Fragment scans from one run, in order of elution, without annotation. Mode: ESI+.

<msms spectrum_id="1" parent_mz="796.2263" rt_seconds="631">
<moz>99.081 117.092 186.125 215.145 233.171 247.832 267.178 305.871 380.253 389.255 409.272 438.287 447.297 467.307 496.334 496.829 505.326 525.357 525.850 554.374 559.528 583.398 621.429 641.443 679.463 737.513 793.492 794.498</moz>
<relInt>64.2 89.7 38.7 51.2 44.8 45.6 46.7 63.1 57.0 42.2 47.0 92.6 66.9 80.4 78.0 47.0 41.7 66.9 39.8 58.6 43.5 62.1 71.4 39.5 63.4 40.3 100.0 81.1</relInt>
</msms>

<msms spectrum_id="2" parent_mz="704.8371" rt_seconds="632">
<moz>81.031 87.043 99.082 117.092 157.124 175.133 215.147 233.178 244.168 247.831 267.180 273.191 305.873 306.211 325.223 331.215 365.139 366.139 389.259 447.300 467.316 505.338 563.381 621.416 679.469 701.532 702.512 704.838</moz>
<relInt>22.3 24.8 13.0 37.7 12.5 24.7 20.3 11.5 12.0 12.1 16.2 18.2 19.3 12.6 19.7 11.5 100.0 15.0 14.8 11.8 13.3 14.2 13.9 12.3 12.6 21.8 16.1 34.2</relInt>
</msms>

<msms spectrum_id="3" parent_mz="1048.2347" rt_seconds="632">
<moz>87.043 117.091 203.127 389.777 680.443 737.474 995.680 1023.690 1024.205 1025.216 1044.234 1044.733 1045.247 1045.753 1046.254 1046.508 1046.708 1048.237</moz>
<relInt>7.3 3.3 2.3 2.0 2.9 2.5 2.3 2.8 3.0 2.7 8.6 12.7 12.2 15.7 5.9 2.0 48.9 100.0</relInt>
</msms>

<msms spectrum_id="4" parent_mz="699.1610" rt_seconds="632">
<moz>87.043 117.090 175.134 186.129 200.121 203.127 215.144 228.817 244.171 248.164 258.165 267.182 273.190 302.202 371.240 380.747 389.252 390.261 409.265 417.260 438.292 447.293 467.314 505.338 679.461 696.134 696.465 696.811</moz>
<relInt>81.7 42.4 38.6 67.8 29.5 24.7 31.5 29.5 32.5 34.6 33.9 26.8 42.4 26.1 25.4 26.8 37.3 30.2 59.3 31.5 36.6 60.7 42.4 56.9 50.5 43.7 100.0 32.9</relInt>
</msms>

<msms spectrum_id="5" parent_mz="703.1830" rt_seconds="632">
<moz>81.032 87.045 99.082 117.092 175.135 255.157 267.181 305.874 365.136 371.242 389.255 409.275 438.287 447.293 467.309 467.807 487.322 505.338 525.353 554.376 621.425 679.454 699.159 699.473 699.982 701.520</moz>
<relInt>17.3 35.1 37.4 46.0 31.4 22.7 17.7 23.7 100.0 16.6 23.3 20.7 19.1 22.3 33.0 18.8 22.0 22.7 20.3 20.9 19.1 24.6 17.1 45.0 25.0 26.2</relInt>
</msms>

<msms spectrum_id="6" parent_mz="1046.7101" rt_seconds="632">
<moz>87.045 99.082 117.090 203.129 233.176 258.162 313.200 327.219 445.287 447.286 505.336 619.409 679.429 737.509 795.547 854.579 969.672 969.721 970.685 1001.238 1023.680 1024.203 1024.708 1027.722 1043.271 1044.226 1044.735 1046.709</moz>
<relInt>25.3 4.2 6.5 6.6 7.4 4.8 5.0 3.3 3.3 3.8 5.8 3.9 3.5 5.4 6.5 3.5 4.4 3.7 4.5 3.3 4.5 11.2 9.8 6.3 4.8 21.7 29.8 100.0</relInt>
</msms>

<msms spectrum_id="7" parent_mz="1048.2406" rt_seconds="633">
<moz>87.044 117.090 679.455 737.511 738.520 853.592 1023.696 1024.208 1024.722 1044.234 1044.740 1045.250 1045.745 1046.275 1046.590 1046.706 1048.234</moz>
<relInt>5.0 2.2 1.8 2.7 1.8 1.9 3.4 2.8 2.8 6.3 7.2 10.1 8.9 8.5 3.3 44.5 100.0</relInt>
</msms>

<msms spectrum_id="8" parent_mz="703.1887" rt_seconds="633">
<moz>87.044 99.081 117.091 157.122 175.131 215.146 247.829 267.180 305.871 313.195 325.216 365.136 380.248 389.257 409.269 417.258 438.296 447.294 467.312 467.807 496.338 505.335 563.378 621.420 679.464 699.154 699.464 699.977</moz>
<relInt>53.1 39.0 69.9 38.8 39.4 42.3 27.8 29.9 51.0 25.5 40.5 100.0 28.0 60.2 43.8 25.7 36.1 60.8 41.1 30.9 25.3 60.8 45.8 42.3 46.1 28.6 29.9 45.8</relInt>
</msms>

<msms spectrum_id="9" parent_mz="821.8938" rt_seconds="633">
<moz>81.031 115.074 158.136 273.201 337.100 559.520 582.884 666.778 670.947 685.440 763.854 768.704 795.540 802.891 803.048 803.225 803.564 803.898 806.209 810.547 817.679 818.577 819.574 819.629 819.910 820.080 820.244 821.894</moz>
<relInt>6.1 5.5 6.1 5.4 8.0 8.2 6.5 6.4 5.5 6.4 8.2 8.3 5.7 29.9 7.3 44.3 52.1 14.3 11.9 5.8 6.0 11.6 7.6 9.2 18.3 9.2 35.6 100.0</relInt>
</msms>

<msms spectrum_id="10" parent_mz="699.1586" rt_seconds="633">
<moz>81.030 87.044 99.080 117.092 157.123 175.133 186.128 233.177 247.829 267.179 273.180 325.220 371.235 389.253 409.272 447.291 467.308 467.822 496.327 505.333 524.341 525.353 545.369 563.378 621.423 641.424 679.467 696.476</moz>
<relInt>66.0 72.2 70.4 96.7 48.3 100.0 55.0 40.7 65.1 40.2 53.6 67.0 66.5 78.5 54.1 71.3 77.5 50.2 55.5 44.0 53.1 72.2 38.8 67.5 85.2 38.3 61.7 46.4</relInt>
</msms>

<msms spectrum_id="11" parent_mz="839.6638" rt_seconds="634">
<moz>87.046 133.090 177.027 303.874 309.276 337.116 365.131 445.285 480.291 557.401 581.439 648.430 701.514 706.166 718.663 795.544 826.764 835.579 835.637 836.086 836.223 836.541 836.582 836.888 837.465 837.564 837.648 839.662</moz>
<relInt>4.9 4.0 3.8 4.8 6.8 4.5 4.7 4.2 4.1 3.6 5.0 6.3 7.5 5.4 3.9 4.5 3.7 8.4 6.1 6.0 8.9 5.9 5.8 4.6 4.0 8.0 12.3 100.0</relInt>
</msms>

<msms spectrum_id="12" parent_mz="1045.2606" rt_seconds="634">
<moz>87.045 99.081 117.093 175.128 200.121 389.250 448.292 505.329 563.373 621.416 679.462 737.496 738.504 795.542 796.543 803.592 853.588 911.631 912.634 960.120 997.689 1023.702 1024.202 1024.700 1028.728 1039.872 1043.278 1045.247</moz>
<relInt>60.1 22.1 22.4 21.5 16.8 16.5 15.2 20.8 19.5 16.2 32.0 20.1 19.5 54.1 16.2 14.9 33.3 14.9 25.4 14.5 14.5 26.7 37.0 21.1 16.5 14.5 15.2 100.0</relInt>
</msms>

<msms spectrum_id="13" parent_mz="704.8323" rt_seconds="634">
<moz>81.031 87.043 99.080 115.077 117.091 157.123 175.131 186.125 215.146 233.174 244.169 247.830 305.871 325.214 363.913 365.138 389.251 409.269 438.289 447.294 496.333 505.335 525.348 563.381 621.416 679.466 699.161 704.829</moz>
<relInt>25.3 17.9 18.5 13.5 31.0 15.4 21.7 15.0 17.0 18.2 15.1 25.1 21.5 20.6 12.3 100.0 20.1 15.8 19.5 12.2 14.8 12.2 15.4 14.3 19.8 26.0 15.8 52.6</relInt>
</msms>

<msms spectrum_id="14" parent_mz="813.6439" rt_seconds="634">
<moz>87.042 97.065 186.126 261.175 283.260 284.267 284.304 316.706 337.099 337.214 393.220 524.352 529.363 728.485 743.542 749.569 751.675 792.039 809.545 810.532 810.580 810.653 810.691 811.312 811.569 811.601 812.059 813.645</moz>
<relInt>6.2 2.3 5.0 2.8 5.3 2.8 2.3 2.3 4.0 2.2 2.4 2.7 2.5 2.6 2.8 2.5 2.9 2.6 3.3 4.2 4.7 2.9 4.2 2.4 2.8 3.8 6.9 100.0</relInt>
</msms>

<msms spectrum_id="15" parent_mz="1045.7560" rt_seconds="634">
<moz>81.029 87.041 99.080 115.077 117.085 175.132 233.172 389.254 505.358 563.373 621.421 679.472 680.476 737.501 795.537 796.548 853.586 854.582 911.643 913.654 969.112 997.657 1023.724 1025.214 1042.269 1043.267 1044.230 1045.753</moz>
<relInt>18.4 35.7 32.9 12.5 17.0 17.0 12.5 25.8 15.9 29.2 16.7 22.1 12.7 42.2 39.9 40.2 26.3 15.3 19.8 15.0 15.0 20.1 15.6 13.6 17.6 17.3 81.6 100.0</relInt>
</msms>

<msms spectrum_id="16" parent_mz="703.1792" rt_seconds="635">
<moz>87.042 99.080 117.091 175.130 186.125 233.175 247.828 267.180 305.871 331.209 363.913 365.138 380.244 389.249 409.268 438.294 447.298 467.309 496.330 505.333 525.345 525.851 554.375 563.378 603.416 621.405 679.463 699.477</moz>
<relInt>37.3 27.9 62.3 49.7 33.3 31.3 37.9 30.4 41.2 38.8 26.9 100.0 41.5 34.0 50.0 31.8 67.9 36.9 49.0 42.8 35.0 43.0 31.0 41.3 28.4 35.7 36.9 57.5</relInt>
</msms>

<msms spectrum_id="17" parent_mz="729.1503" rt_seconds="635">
<moz>685.439 686.439 687.444 705.468 706.150 706.481 706.815 707.151 725.165 725.492 725.588 725.833 726.490 726.591 727.475 727.595</moz>
<relInt>100.0 42.5 9.1 4.7 30.4 37.9 36.0 9.4 4.0 15.6 25.8 9.7 5.5 16.6 34.9 9.7</relInt>
</msms>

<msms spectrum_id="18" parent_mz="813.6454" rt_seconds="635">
<moz>87.044 115.094 157.119 175.129 233.172 283.264 284.264 301.143 361.924 495.823 679.801 706.483 791.534 793.545 809.558 809.631 809.688 809.792 810.581 810.692 811.224 811.521 811.615 811.676 811.908 812.041 812.073 813.642</moz>
<relInt>3.6 1.7 1.9 2.6 2.6 2.9 2.7 1.6 1.9 2.2 1.9 2.5 1.8 1.8 2.3 2.5 4.0 2.0 5.2 2.6 2.4 1.7 4.3 3.1 2.6 1.6 2.3 100.0</relInt>
</msms>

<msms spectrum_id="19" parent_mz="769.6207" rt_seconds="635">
<moz>101.070 117.095 162.050 222.885 273.179 284.269 316.196 337.118 423.756 424.322 459.247 510.836 518.289 591.411 609.197 655.385 658.053 701.516 744.495 747.526 765.592 766.229 766.610 766.895 767.473 767.612 767.816 769.619</moz>
<relInt>5.4 3.2 2.2 2.5 2.4 6.0 3.3 3.4 2.3 3.1 2.8 2.2 2.3 2.7 2.8 2.3 2.8 3.1 2.3 2.2 2.6 2.1 3.9 2.1 2.8 3.9 3.8 100.0</relInt>
</msms>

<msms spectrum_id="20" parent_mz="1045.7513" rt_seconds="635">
<moz>87.043 99.081 117.092 157.124 175.130 233.176 337.100 371.240 505.341 563.383 621.419 679.464 706.155 737.492 738.507 795.554 796.549 803.246 853.586 854.605 911.637 969.673 970.687 1024.192 1042.676 1042.789 1044.234 1045.756</moz>
<relInt>23.9 14.3 13.3 16.6 8.6 11.9 8.6 8.4 11.4 18.4 15.5 16.2 12.3 18.6 10.6 16.2 16.8 8.6 19.0 12.5 15.3 14.7 13.3 18.2 11.4 13.1 29.3 100.0</relInt>
</msms>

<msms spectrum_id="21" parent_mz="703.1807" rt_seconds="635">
<moz>81.032 99.081 117.091 175.133 186.124 233.174 244.169 267.176 286.858 305.876 365.133 380.244 389.254 409.268 438.286 438.787 447.296 467.312 468.312 496.330 505.335 563.376 583.391 621.415 679.459 699.168 699.471 699.983</moz>
<relInt>28.4 43.8 70.6 26.8 45.0 36.4 30.1 40.8 24.9 29.2 100.0 26.8 39.7 39.6 56.9 31.2 68.1 46.1 24.7 38.5 53.4 71.6 38.2 30.8 66.6 34.2 47.1 33.1</relInt>
</msms>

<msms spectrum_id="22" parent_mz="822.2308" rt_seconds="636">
<moz>87.042 203.131 315.206 337.106 427.288 447.287 652.483 702.106 706.150 706.490 750.629 785.498 795.554 799.044 802.895 803.151 803.228 803.553 803.886 804.211 804.256 818.585 819.398 819.596 819.913 820.235 820.576 822.225</moz>
<relInt>14.2 11.0 11.9 11.9 8.3 8.3 8.3 8.5 11.9 20.4 11.7 11.0 13.5 14.0 59.8 10.0 73.3 55.0 34.8 8.7 10.6 9.4 8.7 13.5 42.3 49.4 49.6 100.0</relInt>
</msms>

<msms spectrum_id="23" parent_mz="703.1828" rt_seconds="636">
<moz>81.030 99.080 101.095 117.090 157.124 175.132 186.124 215.145 233.174 244.167 247.830 267.177 302.207 305.872 325.221 365.134 389.257 409.268 438.287 447.294 467.310 496.327 505.337 554.375 621.415 679.457 699.158 699.488</moz>
<relInt>44.9 46.5 34.3 94.4 39.6 57.1 64.5 36.5 33.9 39.5 33.5 54.8 39.9 57.2 45.2 100.0 32.6 53.8 40.9 37.2 57.1 51.5 41.6 38.1 50.6 56.8 34.2 77.1</relInt>
</msms>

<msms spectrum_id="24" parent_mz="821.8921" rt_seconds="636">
<moz>87.045 117.091 175.131 337.101 429.276 484.975 548.418 615.921 670.473 686.446 718.442 757.539 802.890 803.163 803.226 803.557 803.901 804.218 806.556 818.089 818.263 818.659 819.666 819.879 820.235 821.880</moz>
<relInt>10.7 13.3 7.8 9.0 9.2 6.9 6.7 7.5 7.8 12.3 7.1 7.7 35.5 7.5 65.6 41.3 27.5 8.0 10.1 8.6 9.3 7.3 10.8 12.5 37.9 100.0</relInt>
</msms>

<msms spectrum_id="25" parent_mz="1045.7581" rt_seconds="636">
<moz>117.092 255.158 340.238 365.135 389.252 414.266 445.282 447.294 503.342 506.338 563.371 621.421 679.462 737.508 738.517 795.546 796.535 823.543 853.583 855.586 911.624 912.617 967.171 969.666 1023.695 1028.739 1044.236 1045.753</moz>
<relInt>12.6 8.2 8.2 8.2 12.0 7.3 8.8 12.0 11.5 9.4 11.1 16.0 30.5 23.3 7.3 16.7 9.9 7.1 17.5 8.7 17.3 12.3 7.3 16.1 14.7 8.5 30.5 100.0</relInt>
</msms>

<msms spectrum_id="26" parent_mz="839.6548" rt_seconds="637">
<moz>102.078 154.093 173.083 233.174 309.279 310.284 481.303 530.263 531.366 551.439 559.412 706.491 714.781 784.863 786.559 826.246 835.564 835.668 835.745 836.086 836.220 836.543 836.592 836.711 837.320 837.621 838.061 839.664</moz>
<relInt>2.5 2.9 2.7 3.9 6.0 10.2 2.5 2.7 2.5 3.0 2.6 3.7 3.0 4.3 2.7 2.8 3.8 7.9 4.3 2.8 3.2 3.7 3.6 3.2 2.7 5.1 3.3 100.0</relInt>
</msms>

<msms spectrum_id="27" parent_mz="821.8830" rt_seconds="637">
<moz>200.124 203.127 337.105 365.134 466.297 481.335 537.349 545.877 612.414 706.152 706.491 758.016 786.021 795.541 797.863 802.885 803.222 803.557 803.893 804.224 806.206 814.324 818.569 819.249 819.578 819.899 820.232 821.888</moz>
<relInt>7.2 7.9 10.0 4.8 8.0 4.4 5.1 5.3 7.1 5.0 6.0 4.3 5.3 5.0 5.1 17.8 34.9 48.5 15.0 7.2 6.4 4.3 16.2 5.5 4.4 15.9 24.8 100.0</relInt>
</msms>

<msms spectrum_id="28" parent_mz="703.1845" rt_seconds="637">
<moz>87.045 101.093 117.091 175.131 215.144 247.831 267.176 302.205 305.872 365.137 380.246 389.253 409.265 429.285 438.290 438.789 447.291 467.309 496.328 505.331 525.351 563.374 621.422 679.463 680.456 699.158 699.482 699.990</moz>
<relInt>37.8 45.0 64.3 46.3 38.8 64.8 61.2 35.8 57.4 100.0 61.2 67.1 38.0 40.6 79.4 54.7 70.3 49.7 63.4 81.4 42.6 68.1 43.2 66.1 41.4 38.0 41.2 75.0</relInt>
</msms>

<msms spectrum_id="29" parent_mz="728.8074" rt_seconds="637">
<moz>145.069 203.127 337.102 365.136 685.438 686.441 687.458 705.477 706.156 706.427 706.487 706.818 706.947 707.150 707.508 710.133 724.814 725.000 725.154 725.496 725.587 725.831 726.023 726.119 726.167 726.499 726.591 726.774</moz>
<relInt>6.0 7.8 6.8 7.8 100.0 35.1 12.1 8.1 70.0 10.4 47.4 67.7 5.4 25.2 7.8 6.1 12.2 7.2 36.6 41.1 61.9 59.7 5.0 10.8 21.2 15.2 45.9 5.1</relInt>
</msms>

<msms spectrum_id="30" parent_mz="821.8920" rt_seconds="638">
<moz>99.082 157.126 175.135 296.188 337.108 341.716 413.287 419.258 501.321 545.376 685.447 786.027 786.515 793.009 802.886 803.229 803.559 803.886 806.222 814.892 818.272 818.661 818.907 819.576 819.625 819.907 820.234 821.889</moz>
<relInt>8.8 8.6 12.5 6.7 6.0 5.2 4.6 4.9 5.8 5.1 7.0 6.1 5.9 5.1 40.1 32.9 24.9 26.1 7.9 5.3 6.0 5.6 5.5 6.5 4.9 15.0 23.6 100.0</relInt>
</msms>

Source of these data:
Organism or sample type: Homo sapiens
Acquired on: maXis
Material: feces
Title: Danone fermentation study
